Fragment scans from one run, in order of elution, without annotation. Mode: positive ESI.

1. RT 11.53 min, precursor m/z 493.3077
strong (>30%): 493.3087
weak (<5%): 318.7943 316.7924 181.0800 309.1527 285.2803 491.4271 176.0031 339.1986 318.2369 363.7833 300.2318 349.1895 370.2809 373.1573 212.9025 188.2008 208.8754 369.7878 249.8109 388.8880 189.8772

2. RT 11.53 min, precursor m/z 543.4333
strong (>30%): 256.2605 257.2657 541.5458 284.2945 311.2954 541.4149 284.2597
medium (5-30%): 204.9682 312.2999 423.3274 341.3127 248.0362 240.2461 340.1317 145.0075 498.9550 219.1350 285.3054 384.3296 258.2278 486.2621 541.8453

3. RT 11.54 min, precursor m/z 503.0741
strong (>30%): 501.3759 172.1156
medium (5-30%): 201.1435 347.2094 242.7878 210.1077 261.1032 275.1451 215.1238 315.7970 269.1030 315.1360 364.0249 226.1406 271.1895 202.0432 208.0758 200.0262 153.9918 223.8528 312.1228
weak (<5%): 149.0204

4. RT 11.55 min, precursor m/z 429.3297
strong (>30%): 311.2927
medium (5-30%): 315.1180 427.3430 309.2876 167.1082 210.0683 205.0290 341.1769 318.9437 189.0303 185.9952 205.0618 301.1418 427.2882 427.2415 179.1793 203.0102 327.2115 190.9889 225.1033 149.9845 190.0062

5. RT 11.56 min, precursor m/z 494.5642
strong (>30%): 494.5652
medium (5-30%): 318.7864
weak (<5%): 180.8991 174.0053 353.3209 362.1757 275.2115 200.1086 190.0578 336.8002 363.7935 231.7936 266.8654 300.0052 175.0106 256.9433 388.1209 204.8822 329.2350 408.2343 364.7296 179.0871

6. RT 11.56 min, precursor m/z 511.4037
strong (>30%): 256.2635 283.2636
medium (5-30%): 509.2911 291.8021 509.3358 172.1176 228.2372 284.2647 319.2424 311.3193 509.3853 284.3139 176.8681 257.2607 177.1170 217.8146 174.1062 311.7091 388.9046 275.2865 324.6651 285.2012

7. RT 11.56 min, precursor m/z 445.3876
strong (>30%): 443.3314 303.2578
medium (5-30%): 165.0921 337.1740 302.2704 167.9938 322.1137 188.0258 189.0129 443.1355 146.0177 352.6805 217.0186 278.9518 331.0612 147.0797 189.1210 205.0097 423.9616 157.0081 174.9852 176.9696

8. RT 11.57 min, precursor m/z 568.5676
strong (>30%): 284.2910 568.5729 311.2950
medium (5-30%): 283.2645 312.3271 312.3020 285.3001 313.3358 302.3052 473.9530 340.3240
weak (<5%): 219.0238 330.3309 231.1582 547.0515 304.1844 549.0430 339.3557 566.5386 282.0134 499.3069 256.2505

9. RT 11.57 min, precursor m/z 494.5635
strong (>30%): 494.5639
weak (<5%): 318.7883 155.0792 321.2964 190.9031 157.0073 336.8047 255.1431 313.3156 177.0138 277.2408 319.7938 172.8748 230.2072 199.0879 221.1420 262.0553 492.3539 274.8031 150.9772 241.1014 479.2035

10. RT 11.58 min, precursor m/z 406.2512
strong (>30%): 406.2512
medium (5-30%): 196.1139 181.0902 178.0763 180.0819 195.1062 164.0632
weak (<5%): 194.1001 165.0184 172.1238 179.0843 149.0205 210.1423 199.1170 311.1940 163.0016 148.9775 177.0679 293.1393 349.1412 197.1152 319.0757

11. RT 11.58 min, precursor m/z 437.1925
strong (>30%): 437.1924
medium (5-30%): 435.2111 391.2991 243.1036 155.9987 177.0137 224.1479 190.9924 171.1523 321.8369 149.1265 327.2868 209.1499 215.1193 200.9973 155.0772 207.0637 164.0020 210.1072 357.2416 323.1736 167.0081

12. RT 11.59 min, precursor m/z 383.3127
strong (>30%): 157.0168 163.0564 167.0111 294.3103 148.9736 190.0131 191.0124 169.9917 148.0715 187.0106 167.0387 287.1437 171.0393 153.0174 172.0612 271.0416 152.9895 212.0580 340.3481 164.9897 166.9862 324.3210

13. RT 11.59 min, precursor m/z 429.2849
strong (>30%): 427.2406 301.1366 311.2978
medium (5-30%): 315.1206 189.0170 427.3399 309.2892 383.3191 147.9691 313.2805 145.0823 302.1441 206.1132 336.2361 239.2338 316.1173 163.0731 174.9955 191.0204 165.0993 173.0492 189.0486

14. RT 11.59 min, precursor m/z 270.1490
strong (>30%): 228.2330 160.9764 162.9898 189.0016 161.0132 191.0132 219.0196 174.9901 177.0051 254.2487 229.0111 237.0216 190.9959 180.0026 199.0208 207.0199 210.0108 145.9777 169.9979 156.9759 169.9100 193.0135

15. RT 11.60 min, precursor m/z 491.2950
strong (>30%): 423.3028 489.3297 210.1058
medium (5-30%): 424.3222 270.3389 149.9811 449.4401 192.9330 367.8000 256.1135 426.8081 196.0866 242.2876 267.0982 489.4211 188.1346 234.1972 408.8076 318.8164 220.1262 214.0968 218.0784

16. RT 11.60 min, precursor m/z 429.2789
strong (>30%): 427.2486 301.1401 315.1164
medium (5-30%): 203.1275 311.2956 427.3281 167.1042 302.1402 339.1866 185.1168 383.3114 271.1367 173.0112 302.1769 216.0307 237.0372 186.9976 195.0742 145.0889 302.2673 303.0750 342.1988

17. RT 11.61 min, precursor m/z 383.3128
strong (>30%): 201.9483 254.8745 265.8526 202.1084 180.0194 170.0147 303.1233 250.1187 191.0551 198.9884 324.1660 171.1539 174.9851 178.9809 213.0435 146.9843 152.0781 356.2043 366.3910 145.9477 325.3680 161.0946

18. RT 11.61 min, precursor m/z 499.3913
strong (>30%): 499.3943
weak (<5%): 145.9688 172.1134 165.1262 481.2440 497.4953 497.2337 220.0087 146.1271 161.0093 175.0080 255.2352 382.3036 155.0223 204.0928 181.9364 144.9944 239.1589 481.2248 212.9735 344.2045 236.0781

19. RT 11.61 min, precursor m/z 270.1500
strong (>30%): 228.2317 170.9672 189.0043 221.0264 219.0201 161.0118 148.9748 254.2502 268.2772 230.1450 160.9709 243.2507 178.9991 158.9645 198.9982 166.9885 251.2428 177.0077 181.0422 171.0121 229.2569 158.9898

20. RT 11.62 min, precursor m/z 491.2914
strong (>30%): 489.3457 145.1170 423.3026 423.3252 475.2856 361.7933 155.1940 271.8150 368.8410 424.3044 489.2013 270.3271 357.1771 210.1165 336.7977 198.9516 283.1148 228.1160 259.1051 151.0989 217.0570 231.1259

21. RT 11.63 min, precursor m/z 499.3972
strong (>30%): 499.3990
medium (5-30%): 205.9873
weak (<5%): 172.1140 425.2349 207.0930 191.9695 197.0764 405.2240 206.0217 496.5808 204.0208 482.1981 497.5923 304.2812 177.0425 431.3184 147.0151 169.0014 219.9997 178.0803 171.0547 194.0087

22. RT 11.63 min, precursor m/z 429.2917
strong (>30%): 427.2457 315.1152 301.1402 427.3264
medium (5-30%): 311.3035 301.1645 203.1279 175.0094 302.1534 180.0015 199.0217 189.0082 185.1219 427.3911 170.9899 265.2560 241.0222 162.9676 247.0500 313.2746 176.0033 241.0708

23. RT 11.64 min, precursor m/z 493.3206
strong (>30%): 493.3139
weak (<5%): 318.7830 273.7876 491.3576 423.3434 491.4115 208.9005 423.3036 348.1556 156.0834 371.7934 202.0930 244.2414 491.3057 162.8714 153.1358 200.8712 263.0299 316.8181 473.2004 212.1198 173.0628

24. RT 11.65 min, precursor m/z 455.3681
strong (>30%): 455.3742
medium (5-30%): 331.1393
weak (<5%): 230.0412 220.0689 312.9872 278.1015 155.0880 229.0842 349.3542 155.9683 158.0945 181.0860 389.0907 145.1235 171.0196 183.0856 261.8937 313.1671 320.2696 209.1371 369.8668 198.0067

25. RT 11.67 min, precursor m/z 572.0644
strong (>30%): 172.1164 549.0406 473.9637 471.9690
medium (5-30%): 531.0392 547.0463 550.0495 529.0330 475.9573 173.1191 569.5900 563.0632 561.0651 551.0400 472.9642 284.2897 548.0486 532.0296 565.0552 170.0992 408.0258 285.2936

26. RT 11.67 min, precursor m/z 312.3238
strong (>30%): 312.3240
medium (5-30%): 161.0964 270.2798 146.0741 184.0051 219.0143 294.2195 235.0302 187.0079 196.2051 196.9036 200.1985 150.1043
weak (<5%): 165.0490 284.3122 151.0307 163.9917 186.1943 181.9960 189.1284 261.2635 177.0609

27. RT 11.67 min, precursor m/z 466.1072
strong (>30%): 205.0027 172.1173 219.0217
medium (5-30%): 215.0043 281.0477 247.0522 229.0337 246.0453 229.0574 356.1768 228.0296 313.1231 178.9878 256.0414 221.0272 202.9853 295.0608 170.0980 207.0098 186.9962 233.0267 246.0878

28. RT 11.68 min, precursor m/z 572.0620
strong (>30%): 172.1189 531.0420 561.0527 471.9702 549.0461 473.9651 547.0686 549.0776 475.9777 563.0661 474.9632 547.0482
medium (5-30%): 312.2911 173.1236 529.0441 533.0507 548.0460 153.8446 261.0295 180.0366 233.1857 550.0759

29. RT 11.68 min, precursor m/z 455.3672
strong (>30%): 455.3726
medium (5-30%): 336.1884 453.2070 149.0366 256.2668 194.0337 166.9868 206.9880 208.1776
weak (<5%): 330.1388 293.1810 331.1165 203.0273 239.0108 372.2065 189.0113 263.1326 251.0353 285.0771 177.1199 178.9763 219.0157

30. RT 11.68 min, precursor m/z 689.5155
strong (>30%): 689.5099
medium (5-30%): 184.0741 621.4240 443.2915 171.0281 431.3301 687.5454 544.9282 159.0070 148.9814 280.9211 487.3108 277.0747 317.1552 309.0261 687.4376 154.0684 174.0234 449.3151 471.0115 229.0084 339.2786

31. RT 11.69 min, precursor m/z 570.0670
strong (>30%): 172.1146 284.2991 547.0463 473.9652 311.2984 549.0390 529.0488 471.9748
medium (5-30%): 312.3262 561.0596 433.1344 170.0977 285.2890 323.9497 532.0482 531.0272 302.2965 548.0557 234.0334 312.3589 472.0518 144.9446

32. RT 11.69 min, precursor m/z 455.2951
strong (>30%): 339.2971 145.0807 168.9801 265.2475 453.1756 453.4193 164.0467 453.2094 409.3452 193.0512 453.3232 223.1012 217.0106 355.1007 261.9485 246.8070 238.0180 175.1011 414.2677 179.0093 352.2726 213.0368

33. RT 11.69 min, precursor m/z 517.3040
strong (>30%): 449.3227
medium (5-30%): 450.3209 515.3695 515.4339 450.3830 238.1016 217.1286
weak (<5%): 144.9938 480.2600 211.2135 354.2065 485.3712 347.2564 182.1015 221.1431 451.3716 172.1144 177.1178 471.0962 358.2570 373.2368 323.3920

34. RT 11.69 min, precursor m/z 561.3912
strong (>30%): 561.3939 319.2195
medium (5-30%): 473.3239 445.2954 320.2303 474.3287
weak (<5%): 215.1523 174.0258 266.1393 559.4109 147.1115 451.3555 178.1169 275.9435 475.3279 385.1779 279.0443 190.0854 293.1728 343.0023 559.3778 145.0814

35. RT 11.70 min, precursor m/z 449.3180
strong (>30%): 337.1509 155.0758 199.0991 447.3041 163.1367 231.0817 434.2771 378.1931 174.1268 230.0355 281.0579 295.0419 153.9773 145.0900 285.0339 152.9729 229.9981 156.0733 196.0902 224.0753 345.2021 185.0047

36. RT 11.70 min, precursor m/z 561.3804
strong (>30%): 319.2245 473.3236 320.2385 559.4081 383.3154 319.2951 445.3326 243.1577
medium (5-30%): 474.3221 197.1190 445.2855 446.2975 244.1643 279.2357 243.2151 186.9629 559.5902 265.1405 407.3234 202.0926 282.2949 322.2319

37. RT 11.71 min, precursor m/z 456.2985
strong (>30%): 171.0026 181.0850 145.0858 326.1386 362.1778 260.0655 161.0056 412.1776 174.0056 336.1882 167.9887 245.1627 381.2032 184.9692 203.9036 214.0213 283.1580 383.0485 454.3490 269.0042 146.8809 235.0331

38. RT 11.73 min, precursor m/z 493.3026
strong (>30%): 491.3263 190.8961 243.1288 491.3930 230.1006 147.9807 161.0075 327.2283 215.7959 158.1540 273.7992 318.8005 210.9315 381.2159 408.8432 168.0628 186.0874 212.0965 231.1292 336.8105 196.0919 368.8194

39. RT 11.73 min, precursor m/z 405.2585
strong (>30%): 405.2595
medium (5-30%): 179.0891 395.2857 196.1098 180.0812 334.1778
weak (<5%): 182.0895 178.0818 293.1270 181.0870 195.1068 166.9897 177.0707 299.1482 173.0104 284.2664 174.9863 197.1265 199.0563 155.1055 202.0459 308.2325

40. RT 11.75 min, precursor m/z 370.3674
strong (>30%): 324.3220 368.4231
medium (5-30%): 325.3283 158.0960 355.2345 198.1363
weak (<5%): 193.0571 149.9920 227.1816 184.0543 268.1036 283.2739 169.0210 236.1810

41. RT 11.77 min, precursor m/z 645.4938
strong (>30%): 643.4751 643.3450 328.8594 605.2028 473.1712 186.0188 447.2944 418.9089 239.2476 191.9545 173.0060 200.2111 642.9157 242.9434 199.0285 562.0705 164.0267 625.2259 462.2564 163.0759 473.0547 642.6333

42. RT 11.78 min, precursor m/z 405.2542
strong (>30%): 180.0822 196.1147 178.0794 194.0997 293.1407 181.0943 195.1010 165.0709
medium (5-30%): 197.1140 179.0872 168.9910 155.0683 379.2390 200.8796 292.1553 156.0294 242.0888 154.1273 208.9095 269.0224 170.0111 202.0331

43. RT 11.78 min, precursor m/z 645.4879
strong (>30%): 645.4924
medium (5-30%): 643.4924 642.9285 177.1095
weak (<5%): 173.0124 643.4244 361.1676 581.3652 439.3699 264.1504 348.2021 356.2783 316.9283 169.0216 177.0040 206.0788 393.9128 212.2213 413.2820 214.0965 563.3718 585.4071

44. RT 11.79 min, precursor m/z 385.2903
strong (>30%): 385.2899
medium (5-30%): 324.3252 214.1574 318.2348 199.1765 155.1607 181.0592 234.1877 156.0886
weak (<5%): 146.9469 287.1185 203.0174 165.0224 220.2440 181.0190 215.1021 220.1132 325.1670 383.2965 283.2581 243.9959 217.8686

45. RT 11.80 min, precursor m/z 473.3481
strong (>30%): 473.3410 172.1152
medium (5-30%): 173.1191 471.3646
weak (<5%): 471.1048 174.1112 471.3314 334.2442 329.6884 162.0520 288.0464 316.2431 185.8825 175.9993 277.8160 252.1592 241.0846 153.9913 201.0405 247.1249 162.1352 201.1185

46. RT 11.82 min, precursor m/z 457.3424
strong (>30%): 455.3639
medium (5-30%): 302.2421 162.1422 264.2686 181.0828 354.8878 167.1105 439.2020 375.2833 455.2162 248.0839 221.0210 339.3217 369.2108

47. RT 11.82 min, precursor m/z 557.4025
strong (>30%): 557.4060 555.4156
medium (5-30%): 555.5043 238.9383 182.0262 151.0639 224.0617 239.2432 310.1772 316.1731 170.2032 328.1532 245.1426 366.1548
weak (<5%): 372.8324 338.1035 420.0355 196.9796 273.0648 156.8825 157.0066 214.9120

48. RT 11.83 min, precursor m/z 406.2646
strong (>30%): 406.2599
medium (5-30%): 196.1132 181.0905 178.0861 179.0792 197.1080 180.0949 293.1305 184.0763 195.1178 165.0713
weak (<5%): 180.0797 198.1546 160.1124 386.0840 149.0465 183.1807 193.0898 248.0500 213.0228 239.1095 404.3124

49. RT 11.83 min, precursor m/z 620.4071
strong (>30%): 620.4054
medium (5-30%): 617.4578 277.2106 618.4935 336.3131 504.4105 338.1928 204.0205 617.3842 145.1081 379.3439 151.1091 205.0392 403.2142 477.3886 167.0772 160.9816 322.2425 339.2520 271.1710 329.0939 166.0891

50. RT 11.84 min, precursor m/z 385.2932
strong (>30%): 385.2924
medium (5-30%): 214.1602 172.1146 383.3089 324.3246
weak (<5%): 199.1318 201.9419 172.1400 184.0759 188.0201 294.3154 271.9153 186.0219 209.0840 185.9973 296.3257 327.2554 184.0279 325.3401 210.0175 255.0579 370.1625

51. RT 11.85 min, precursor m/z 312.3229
strong (>30%): 312.3268
medium (5-30%): 161.0970 270.2671 193.1581 165.8800
weak (<5%): 145.1002 171.1367 269.2665 177.0910 194.1132 198.8736 283.9198 202.9293 229.0351 157.0026 223.2355 293.2292 159.1165 200.2050 269.1281 182.1825 206.1139

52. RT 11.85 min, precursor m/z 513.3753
strong (>30%): 513.3766 511.4122 256.2678
medium (5-30%): 283.2647 172.1135 275.2778 173.8713 210.0529 256.8062 425.2271 511.3399 174.9920 327.2662 449.3525 351.8446 395.1678 171.1134 183.0557 211.0431 336.3204 193.1217 284.2644

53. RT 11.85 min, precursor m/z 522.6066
strong (>30%): 520.3389 423.3371 164.9910 172.0492 158.9837 154.9752 305.1994 155.0145 358.0514 520.4272 186.9942 357.1354 246.9853 395.1577 389.0013 520.5812 189.8121 247.9140 252.8963 233.0913 367.0644 153.0920

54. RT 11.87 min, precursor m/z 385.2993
strong (>30%): 385.2937
medium (5-30%): 153.1318 172.1174 173.1179 294.3141 214.1563
weak (<5%): 159.9989 324.3173 157.0164 273.0829 145.9829 144.9556 317.9958 158.0082 180.9916 207.0748 169.1023 199.0080 308.3446 315.0843 155.0084 165.1032

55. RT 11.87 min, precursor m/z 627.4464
strong (>30%): 625.3915 627.4435 625.4664
medium (5-30%): 625.3117 472.3286 295.1997 320.2750 354.1851 446.2203 200.1638 337.1614 156.0280 226.9480 339.2361 255.1375 444.9837
weak (<5%): 183.9962 193.0300 334.2316 543.9507 145.0938 389.0295

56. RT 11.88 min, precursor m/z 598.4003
strong (>30%): 598.3989
medium (5-30%): 596.3832 177.1102 595.3672 513.3485 155.1842 487.0743 167.0879 463.3316 541.4033 224.8765 227.0752 172.1149 188.1225 221.1402 583.4397 595.7091 271.2596 338.1776 510.2795 165.0124 401.1267

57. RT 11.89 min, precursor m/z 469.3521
strong (>30%): 172.1169 469.3517
medium (5-30%): 467.3744 467.4238
weak (<5%): 286.0356 173.1121 221.0161 213.0353 181.0881 358.1835 206.0195 300.0436 173.0238 429.3138 218.0843 162.1284 212.0326 423.3507 467.1241 167.0312 149.9151 199.9863

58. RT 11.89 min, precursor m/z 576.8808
strong (>30%): 172.1172 233.1907 165.0914 277.2156 283.1723 552.0776 337.8590 146.0678 165.1108 321.1238 174.1198 303.9787 437.3151 298.1230 405.2829 165.0664 173.1197 359.2115 404.2430 508.3982 304.1691 147.0858

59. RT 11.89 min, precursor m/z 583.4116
strong (>30%): 581.3710 583.4195
weak (<5%): 226.1330 466.1201 343.2274 255.2295 185.0001 236.9243 382.0135 409.3500 318.2338 201.1466 271.2279 169.0153 243.1251 436.1646 145.0133 145.0365 282.2752 285.1402 467.2761 198.0152

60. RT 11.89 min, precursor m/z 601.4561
strong (>30%): 601.4601
medium (5-30%): 599.4501 599.3889 172.1253 598.4038 211.0399 208.0129 272.9899 598.8893
weak (<5%): 184.0795 252.0089 599.3239 181.0883 335.0459 221.1368 393.2812 222.1972 339.0307 475.3260 427.2921 189.0596 233.1887

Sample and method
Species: Pseudomonas psychrophila
Preparation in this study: Culture on 10% cheese curd agar 3 days, acetonitrile extraction with sonication 1 h, dried, redissolved in methanol; UPLC C18, water/ACN 0.1% formic acid gradient 10-100% B; Bruker compact or Impact II qTOF.
This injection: strain: JB418; extract: acetonitrile; medium: 10% cheese curd agar; method: Bruker compact qTOF, 90% methanol
Title: 20200311 Pseudomonas psychrophila sp JB418 MS2
Tags: Pseudomonas psychrophila
Accession: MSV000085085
